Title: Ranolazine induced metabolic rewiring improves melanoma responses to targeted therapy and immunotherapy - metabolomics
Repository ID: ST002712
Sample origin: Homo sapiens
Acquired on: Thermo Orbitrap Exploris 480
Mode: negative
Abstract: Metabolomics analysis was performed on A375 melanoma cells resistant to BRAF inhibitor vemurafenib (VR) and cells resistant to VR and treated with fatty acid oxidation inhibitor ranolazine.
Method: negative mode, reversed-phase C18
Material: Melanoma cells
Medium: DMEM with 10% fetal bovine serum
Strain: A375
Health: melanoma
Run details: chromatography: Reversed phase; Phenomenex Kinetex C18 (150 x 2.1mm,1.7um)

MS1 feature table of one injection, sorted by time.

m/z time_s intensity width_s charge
102.957 197 7.0e4 5 -
461.203 197 6.8e4 2 -
588.342 197 6.8e5 2 -
589.336 197 6.6e5 2 -
614.545 197 4.9e5 3 -
443.242 197 4.3e5 2 -
775.549 197 4.2e5 2 1
569.329 197 3.8e5 2 1
194.049 197 3.6e5 7 -
180.034 197 3.4e5 19 -
534.354 197 2.4e5 3 -
680.550 197 2.1e5 3 -
535.413 197 1.3e5 8 -
901.581 197 1.0e5 3 -
611.330 197 9.8e4 3 -
160.937 197 9.3e4 9 -
98.819 197 9.0e4 2 -
168.989 197 8.3e4 7 -
98.320 197 5.9e4 8 -
98.320 197 2.9e5 3 -
617.482 197 2.3e5 4 1
786.673 197 2.0e5 3 1
477.289 197 2.0e5 4 1
683.565 197 1.5e5 2 -
873.649 197 1.3e5 3 1
100.827 197 1.0e5 3 -
551.362 197 1.0e5 4 -
515.432 197 9.0e4 9 -
104.582 197 8.4e4 1 -
398.283 197 6.9e4 7 -
112.999 197 6.5e4 3 -
239.060 197 6.1e4 4 -
227.401 198 5.9e5 3 -
702.597 198 2.3e5 23 -
479.338 198 6.2e4 3 -
241.108 198 5.4e4 2 -
641.573 198 6.5e5 3 1
420.296 198 3.8e5 4 1
418.340 198 1.9e5 4 -
831.694 198 1.9e5 2 1
